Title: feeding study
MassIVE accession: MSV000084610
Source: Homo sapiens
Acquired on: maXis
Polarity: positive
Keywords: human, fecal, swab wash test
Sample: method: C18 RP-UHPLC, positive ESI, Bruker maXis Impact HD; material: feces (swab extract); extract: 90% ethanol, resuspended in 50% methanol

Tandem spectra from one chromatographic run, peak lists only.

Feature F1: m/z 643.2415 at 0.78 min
Peak m/z	I(rel)
325.158	4
330.117	4
423.156	8
643.242	100

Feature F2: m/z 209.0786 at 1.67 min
Peak m/z	I(rel)
92.051	5
116.051	16
117.054	2
134.060	20
144.045	35
145.049	4
148.039	7
162.055	100
163.060	9

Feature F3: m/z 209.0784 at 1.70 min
Peak m/z	I(rel)
92.051	2
116.049	18
117.055	4
131.001	2
134.059	13
144.044	23
145.050	3
148.039	4
149.043	2
162.055	100
163.058	10

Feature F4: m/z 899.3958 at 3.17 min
Peak m/z	I(rel)
85.029	4
97.027	11
98.031	6
101.061	4
119.068	7
135.103	6
143.070	100
144.076	9
155.067	5
161.080	27
185.080	24
186.089	6
203.092	9
221.101	12
222.105	5
243.125	8
261.134	12
277.106	4
279.145	15
280.167	4
337.187	4
897.445	7

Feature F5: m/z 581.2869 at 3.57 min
Peak m/z	I(rel)
70.066	5
129.103	5
136.078	5
147.079	4
173.129	37
197.128	5
199.072	4
201.124	11
202.127	4
213.085	13
215.140	5
217.083	8
230.115	100
231.117	13
259.095	7
295.152	4
304.114	4
328.116	6
373.137	7
391.144	5
415.148	5
520.188	6

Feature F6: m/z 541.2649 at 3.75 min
Peak m/z	I(rel)
70.066	5
86.098	6
120.085	7
129.103	6
136.078	5
171.116	5
179.069	5
199.184	4
211.146	7
215.140	7
217.122	5
267.118	5
279.123	8
283.118	4
283.152	5
295.114	5
295.152	8
297.137	6
309.131	5
481.267	8
539.269	100
541.266	27

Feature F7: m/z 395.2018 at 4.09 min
Peak m/z	I(rel)
97.067	5
109.065	6
120.082	9
123.080	14
124.077	10
139.008	6
139.079	5
180.103	11
205.129	8
209.079	11
211.102	8
212.109	10
213.074	6
223.096	6
226.126	21
235.130	5
237.110	6
271.123	100
272.129	26
273.137	8
327.172	5
393.191	15

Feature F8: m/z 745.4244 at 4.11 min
Peak m/z	I(rel)
86.098	1
123.046	1
133.087	2
180.105	1
209.081	1
211.101	1
213.080	1
229.077	1
230.146	1
267.123	1
283.089	1
311.177	1
329.155	1
337.163	1
341.170	1
357.156	1
358.162	1
365.153	1
415.197	1
431.193	1
743.411	1
745.425	100

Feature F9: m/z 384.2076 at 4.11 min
Peak m/z	I(rel)
84.083	10
107.054	7
123.045	13
123.079	8
133.086	9
137.096	7
151.113	7
166.092	6
169.047	7
180.104	10
181.081	8
189.049	11
197.083	7
211.128	7
231.089	7
237.111	10
255.120	12
265.102	7
333.199	6
381.703	14
382.191	10
384.207	100

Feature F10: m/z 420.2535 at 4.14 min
Peak m/z	I(rel)
97.067	3
123.042	4
124.077	17
125.082	3
137.060	2
138.090	3
160.095	4
162.091	5
165.054	3
175.035	2
180.104	100
181.106	13
193.109	3
197.082	4
206.121	3
208.101	3
211.095	3
223.097	4
257.104	3
272.177	3
303.176	17
418.261	3

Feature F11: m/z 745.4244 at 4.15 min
Peak m/z	I(rel)
177.062	6
187.109	5
209.082	13
211.093	6
212.110	6
213.133	4
223.102	7
229.162	6
339.156	4
341.161	5
344.165	5
355.146	6
357.148	9
387.195	6
397.197	4
399.191	4
403.198	10
419.188	4
431.191	5
552.212	4
690.191	4
745.425	100

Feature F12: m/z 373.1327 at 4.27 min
Peak m/z	I(rel)
86.099	6
122.038	5
123.082	6
137.061	100
138.064	4
188.047	4
191.072	20
192.076	7
203.073	13
219.068	26
221.063	7
235.077	4
253.087	5
267.101	6
285.116	19
286.121	4
295.095	9
309.113	7
322.084	4
327.127	35
328.128	6
337.112	7

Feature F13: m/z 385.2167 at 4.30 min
Peak m/z	I(rel)
72.083	5
107.049	5
121.066	26
122.071	3
137.060	2
149.061	50
150.064	3
153.020	8
177.056	5
219.152	3
220.136	100
221.139	9
222.143	2
237.163	45
238.166	6
255.121	2
303.091	3
385.216	2

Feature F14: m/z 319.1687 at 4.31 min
Peak m/z	I(rel)
106.066	9
124.079	6
126.093	4
130.068	3
132.083	4
134.062	15
135.068	9
136.076	4
138.093	2
148.078	100
149.081	14
150.090	2
166.088	63
167.092	7
176.073	17
194.084	54
195.086	5
231.150	3
258.116	4
259.147	4
273.165	3
301.154	3

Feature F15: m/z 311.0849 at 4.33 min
Peak m/z	I(rel)
92.051	17
108.046	37
109.049	2
127.052	4
141.055	4
154.063	10
155.071	7
156.013	39
156.079	100
157.017	2
157.050	2
157.082	6
173.061	9
218.025	10
230.082	4
245.107	13
311.085	18

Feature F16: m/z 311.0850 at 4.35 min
Peak m/z	I(rel)
92.051	20
108.046	40
109.049	2
127.052	5
141.055	5
154.063	11
155.071	7
156.013	37
156.079	100
157.016	2
157.082	7
173.061	10
218.026	8
230.083	5
245.106	11
311.085	15

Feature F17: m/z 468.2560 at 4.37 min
Peak m/z	I(rel)
110.073	11
156.079	7
179.072	5
181.086	3
209.083	7
211.127	3
223.097	3
225.145	4
237.113	4
267.121	6
271.146	5
281.143	4
283.120	5
284.153	4
285.163	20
286.170	4
343.170	11
344.178	100
345.181	24
420.290	5
466.301	11
468.254	8

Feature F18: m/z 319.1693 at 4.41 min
Peak m/z	I(rel)
106.067	8
108.082	3
109.067	3
120.082	5
124.078	6
132.083	4
134.062	21
135.067	7
136.077	5
148.078	100
149.082	11
150.092	3
166.088	71
167.090	6
176.072	20
177.076	3
178.087	4
194.084	69
195.086	5
229.136	4
231.154	3
259.147	3

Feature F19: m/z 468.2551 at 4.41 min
Peak m/z	I(rel)
110.073	3
123.043	2
156.079	3
179.100	2
209.079	4
225.145	2
267.125	4
271.148	4
281.138	2
285.164	18
286.170	5
343.170	16
344.177	100
345.181	25
346.189	3
466.296	5
468.256	7

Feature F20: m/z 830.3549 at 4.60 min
Peak m/z	I(rel)
124.078	5
180.105	100
181.108	10
182.108	3
303.175	96
304.179	16
305.182	3
391.102	4
403.103	20
528.190	17
529.186	5

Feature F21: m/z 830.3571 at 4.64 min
Peak m/z	I(rel)
124.077	4
138.093	3
180.105	100
181.109	11
303.175	84
304.179	16
391.100	3
403.102	18
404.108	2
528.187	13
529.192	6

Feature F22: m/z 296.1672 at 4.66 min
Peak m/z	I(rel)
96.082	12
110.062	38
123.081	11
124.078	100
125.086	48
126.090	11
136.078	34
164.074	39
180.104	9
210.122	7
211.126	39
212.134	13
225.143	21
237.113	17
239.160	8
265.139	7
269.134	24
270.140	14
271.149	18
283.150	18
285.165	81
286.169	13

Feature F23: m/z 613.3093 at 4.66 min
Peak m/z	I(rel)
197.082	2
202.088	7
209.083	3
279.152	3
313.160	11
321.164	10
322.162	3
323.154	2
325.159	10
326.162	2
343.174	8
365.154	100
366.158	20
367.163	4
446.251	4
489.233	4
490.238	21
491.246	6
569.319	3
613.309	53

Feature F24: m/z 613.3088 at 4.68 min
Peak m/z	I(rel)
123.043	9
180.108	6
181.084	9
202.088	7
209.080	10
267.126	12
281.150	6
295.160	6
309.137	6
311.149	8
313.159	12
321.168	17
323.149	10
325.151	13
343.170	9
365.153	100
366.156	21
367.164	11
490.237	17
611.295	6
611.350	9
613.306	46

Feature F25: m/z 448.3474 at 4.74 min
Peak m/z	I(rel)
128.073	15
161.135	3
273.225	4
430.337	100
431.340	31
432.343	5

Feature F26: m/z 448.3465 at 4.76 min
Peak m/z	I(rel)
128.073	23
129.075	2
161.135	4
255.215	2
273.226	3
430.336	100
431.340	33
432.343	5

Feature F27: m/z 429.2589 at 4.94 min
Peak m/z	I(rel)
79.056	6
99.042	5
109.063	6
123.040	12
123.080	4
124.048	5
139.006	5
157.015	6
164.071	5
179.064	7
179.108	5
181.080	6
189.162	4
195.096	6
209.080	6
223.090	11
255.121	5
267.120	5
353.242	7
427.187	6
427.242	61
429.258	100

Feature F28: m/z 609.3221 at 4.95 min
Peak m/z	I(rel)
123.041	3
124.076	6
133.085	3
137.057	2
164.070	3
180.101	100
181.104	13
182.078	3
267.113	2
293.131	2
301.155	7
302.160	2
303.168	45
304.170	10
317.147	4
347.154	2
484.240	6
609.328	3

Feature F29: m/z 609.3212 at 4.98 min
Peak m/z	I(rel)
89.059	8
123.040	4
124.075	8
133.085	17
164.068	4
166.088	4
177.110	4
180.100	100
181.103	11
182.079	4
195.098	5
197.074	3
209.078	4
287.139	3
301.154	5
303.167	43
304.171	11
309.124	4
317.145	5
484.240	4
607.290	4
609.314	6

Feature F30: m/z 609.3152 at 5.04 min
Peak m/z	I(rel)
124.075	9
137.054	3
164.067	6
179.097	2
180.098	100
181.079	3
181.102	13
182.078	10
197.074	3
209.078	2
287.133	9
288.135	3
303.165	46
304.167	11
317.145	5
369.182	2
484.235	22
485.233	7
486.252	2
607.282	2
609.320	3

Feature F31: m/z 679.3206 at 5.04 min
Peak m/z	I(rel)
166.083	14
192.098	100
193.103	11
204.099	11
248.088	7
264.082	20
266.097	12
271.112	6
301.148	55
302.154	11
317.179	20
327.164	11
343.160	32
357.174	9
367.160	10
389.163	30
411.147	9
429.154	19
430.169	11
492.238	15
518.221	6
554.234	8

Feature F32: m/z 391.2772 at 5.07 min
Peak m/z	I(rel)
105.068	9
107.084	9
119.084	11
131.083	7
133.099	12
145.099	16
147.114	17
159.114	16
161.130	11
171.114	8
173.130	12
175.145	7
185.129	8
199.145	14
207.134	12
213.160	26
241.191	10
261.181	8
319.236	12
337.247	20
355.256	100
356.260	20

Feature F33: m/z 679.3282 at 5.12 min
Peak m/z	I(rel)
166.085	11
192.101	100
193.104	14
204.101	7
220.095	10
264.084	26
266.100	6
271.114	7
291.167	8
301.151	24
317.185	23
327.166	6
343.165	29
344.166	7
357.179	11
385.171	6
389.166	29
411.151	7
429.162	18
492.245	14
554.245	12
555.250	8

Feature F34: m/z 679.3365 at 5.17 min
Peak m/z	I(rel)
123.043	31
166.087	24
181.086	20
192.103	100
193.108	26
195.102	23
211.096	25
264.087	37
266.102	22
271.115	18
301.155	28
317.186	45
327.174	19
343.167	27
353.231	50
357.183	21
367.171	19
389.173	41
429.164	20
492.254	29
554.249	34
677.349	19

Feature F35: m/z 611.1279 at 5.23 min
Peak m/z	I(rel)
80.056	14
89.062	61
102.069	27
123.045	17
123.082	13
124.083	31
133.089	100
144.080	17
155.103	23
166.089	51
167.094	15
177.115	26
180.104	48
181.086	13
188.106	21
195.103	14
209.083	27
251.134	18
295.156	14
325.165	13
353.235	15
609.329	16

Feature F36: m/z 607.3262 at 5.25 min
Peak m/z	I(rel)
123.045	5
133.089	3
148.080	36
149.083	3
166.090	100
167.094	8
180.107	17
181.090	3
197.084	4
209.083	3
211.098	3
273.166	18
274.169	4
287.147	5
291.176	32
292.181	5
303.178	8
305.157	5
357.153	5
358.160	3
482.240	5
483.245	3

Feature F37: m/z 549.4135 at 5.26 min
Peak m/z	I(rel)
111.048	2
115.089	2
123.045	10
123.084	4
124.047	2
131.074	2
137.061	4
158.099	3
165.056	3
175.124	5
179.107	2
180.105	2
181.090	3
195.106	2
197.086	5
269.141	2
271.125	5
293.182	2
496.366	3
531.400	4
547.393	9
549.413	100

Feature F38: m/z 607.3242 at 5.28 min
Peak m/z	I(rel)
123.045	18
124.082	8
137.060	8
148.080	23
166.091	75
167.093	8
180.106	100
181.087	16
181.109	14
197.083	13
255.126	9
273.163	7
287.146	14
288.147	8
291.176	21
299.145	13
301.162	28
303.142	9
303.177	46
305.158	32
306.158	13
605.328	8

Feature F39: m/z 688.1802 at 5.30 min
Peak m/z	I(rel)
73.032	16
80.057	9
87.047	14
89.063	75
102.071	30
111.076	5
117.095	6
124.084	43
133.090	100
134.092	7
137.063	6
144.080	17
146.097	24
155.103	12
166.094	10
168.112	7
175.106	5
177.116	50
178.118	6
188.108	5
209.084	7
221.143	13

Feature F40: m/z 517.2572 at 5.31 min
Peak m/z	I(rel)
123.044	42
157.107	29
159.083	32
165.095	28
173.097	33
175.117	31
177.094	29
181.089	29
185.101	100
187.114	28
197.084	27
199.116	41
209.099	28
223.116	33
237.132	58
245.124	47
255.129	28
275.149	29
333.191	27
351.202	30
361.192	30
379.203	30

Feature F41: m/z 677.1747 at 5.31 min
Peak m/z	I(rel)
80.057	16
87.046	11
89.062	70
97.068	11
102.070	26
123.044	20
124.085	21
133.089	100
144.081	13
146.098	21
155.104	10
168.112	9
175.102	16
177.117	30
181.090	16
197.082	12
209.086	23
267.128	14
271.121	14
329.165	13
341.166	9
345.161	9

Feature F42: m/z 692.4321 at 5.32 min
Peak m/z	I(rel)
80.058	15
89.062	50
102.071	19
123.045	15
124.084	36
133.089	100
134.093	14
137.064	18
144.083	11
146.099	21
166.093	11
177.117	36
181.088	17
188.109	10
197.085	22
223.099	10
255.126	14
271.126	11
280.128	11
283.120	10
329.171	13
386.194	9

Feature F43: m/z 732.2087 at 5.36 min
Peak m/z	I(rel)
87.047	13
89.062	69
102.070	37
123.044	19
124.084	36
131.074	13
133.089	100
137.060	12
144.082	24
155.104	20
166.094	12
168.111	16
177.116	65
188.107	14
221.143	20
255.128	15
323.154	21
323.191	14
325.135	11
325.174	12
327.147	13
329.165	21

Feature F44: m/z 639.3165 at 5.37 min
Peak m/z	I(rel)
89.062	60
102.071	18
124.084	19
133.089	100
144.080	65
146.096	19
166.094	53
177.117	85
188.107	40
210.122	32
221.144	22
232.136	21
254.149	20
283.184	10
301.162	30
329.158	11
353.254	10
429.176	41
431.190	21
516.248	12
613.354	13
639.321	17

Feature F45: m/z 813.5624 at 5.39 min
Peak m/z	I(rel)
133.089	3
243.142	8
245.157	4
271.173	5
307.247	11
308.250	3
325.259	4
335.242	13
336.247	4
353.253	100
354.256	29
355.260	4
369.247	4
371.264	43
372.268	12
387.259	3
389.274	68
390.278	19
391.281	3
407.285	44
408.288	12
809.725	2

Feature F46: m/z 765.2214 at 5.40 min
Peak m/z	I(rel)
73.030	17
87.045	25
89.061	60
102.070	31
123.042	11
124.083	32
133.088	100
134.091	11
144.080	18
146.096	19
155.101	19
166.093	19
168.110	13
175.098	11
177.115	55
197.082	9
209.082	11
221.139	11
255.123	9
353.254	14
357.155	19
371.262	11

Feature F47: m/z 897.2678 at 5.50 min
Peak m/z	I(rel)
73.027	9
87.042	17
89.058	65
102.065	25
117.089	14
124.078	47
131.068	10
133.083	100
134.086	9
137.057	9
144.073	17
146.091	11
155.095	24
161.115	8
166.085	8
175.091	12
177.108	62
188.098	14
221.136	14
232.123	9
271.111	9
271.199	8

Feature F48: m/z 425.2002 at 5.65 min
Peak m/z	I(rel)
109.063	5
123.036	8
137.054	6
139.073	7
159.115	5
181.079	11
223.087	8
229.151	9
237.101	8
237.143	5
240.226	12
281.125	4
295.142	6
301.203	7
311.185	6
335.224	16
353.236	45
354.240	9
371.245	100
372.247	26
373.257	8
423.215	5

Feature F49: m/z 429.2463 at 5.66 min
Peak m/z	I(rel)
107.083	4
109.099	2
123.040	4
123.077	2
137.053	2
137.092	2
157.095	1
159.108	1
165.047	2
173.127	2
179.101	2
180.067	1
181.077	1
193.112	1
197.071	2
209.074	3
223.085	3
237.104	1
247.159	1
355.252	6
373.258	2
429.247	100

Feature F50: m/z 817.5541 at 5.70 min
Peak m/z	I(rel)
245.146	3
337.242	4
355.252	100
356.255	28
357.258	4
373.262	58
374.265	16
375.269	2
391.271	2

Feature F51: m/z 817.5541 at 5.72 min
Peak m/z	I(rel)
181.078	2
209.071	2
245.147	2
319.231	3
337.241	4
355.252	100
356.255	28
357.256	4
373.260	50
374.264	16

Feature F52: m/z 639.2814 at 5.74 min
Peak m/z	I(rel)
137.054	21
181.077	29
197.073	14
209.072	27
209.120	14
211.088	15
223.085	16
301.146	95
302.151	23
303.126	21
323.139	16
329.136	21
339.128	17
341.147	19
355.252	16
401.159	19
411.142	15
429.152	100
430.154	29
431.164	80
516.220	66
639.286	59

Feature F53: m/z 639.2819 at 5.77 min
Peak m/z	I(rel)
123.037	27
137.053	15
193.078	16
211.088	18
237.101	25
253.097	16
267.114	18
301.145	86
303.120	19
323.137	16
329.145	23
337.151	14
355.157	15
401.157	22
429.152	100
430.154	26
431.168	86
516.219	73
517.219	21
636.144	25
637.141	33
639.281	43

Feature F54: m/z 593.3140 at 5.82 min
Peak m/z	I(rel)
124.072	7
180.097	100
181.100	11
303.161	58
304.163	11
343.155	14
344.161	9
468.234	9
469.240	3

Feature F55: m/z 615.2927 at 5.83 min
Peak m/z	I(rel)
123.038	21
137.054	17
146.053	7
179.101	8
181.078	22
195.093	13
197.074	12
202.078	44
209.073	11
211.085	11
223.088	12
237.105	9
255.115	7
295.144	7
309.121	7
313.142	100
314.147	20
325.142	54
329.146	11
341.144	13
613.298	12
615.296	49

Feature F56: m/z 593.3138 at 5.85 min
Peak m/z	I(rel)
124.072	7
180.096	100
181.100	11
303.161	59
304.164	12
343.156	15
344.161	11
468.232	9
469.235	2

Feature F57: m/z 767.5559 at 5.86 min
Peak m/z	I(rel)
121.096	9
123.037	21
137.053	14
161.125	10
175.026	12
175.145	11
181.078	16
193.082	8
197.071	29
209.073	11
215.172	15
223.084	9
237.104	9
247.164	10
255.112	11
311.140	9
325.157	11
339.255	8
357.268	100
358.270	30
425.203	8
765.380	16

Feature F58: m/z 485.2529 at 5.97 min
Peak m/z	I(rel)
99.041	7
101.057	9
109.062	9
123.038	16
123.077	8
162.108	100
163.110	17
165.049	7
177.086	8
181.077	9
197.073	7
209.071	8
223.089	7
237.104	9
255.116	8
267.115	8
283.108	8
325.156	7
413.292	22
426.174	7
427.307	14
471.294	13

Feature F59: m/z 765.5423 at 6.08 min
Peak m/z	I(rel)
97.062	9
123.038	16
123.077	12
135.114	7
181.077	11
195.093	18
197.073	18
209.073	10
253.134	9
255.113	8
261.180	11
329.144	7
337.241	30
339.258	14
355.252	77
356.253	27
357.268	100
358.272	26
373.263	65
374.262	15
391.272	21
763.379	7

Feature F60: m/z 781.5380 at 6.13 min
Peak m/z	I(rel)
145.097	3
215.174	3
245.147	3
309.249	53
310.252	14
319.232	3
327.259	3
337.243	19
338.245	5
355.253	82
356.256	23
357.260	3
373.263	100
374.266	28
375.270	4
391.273	44
392.276	12
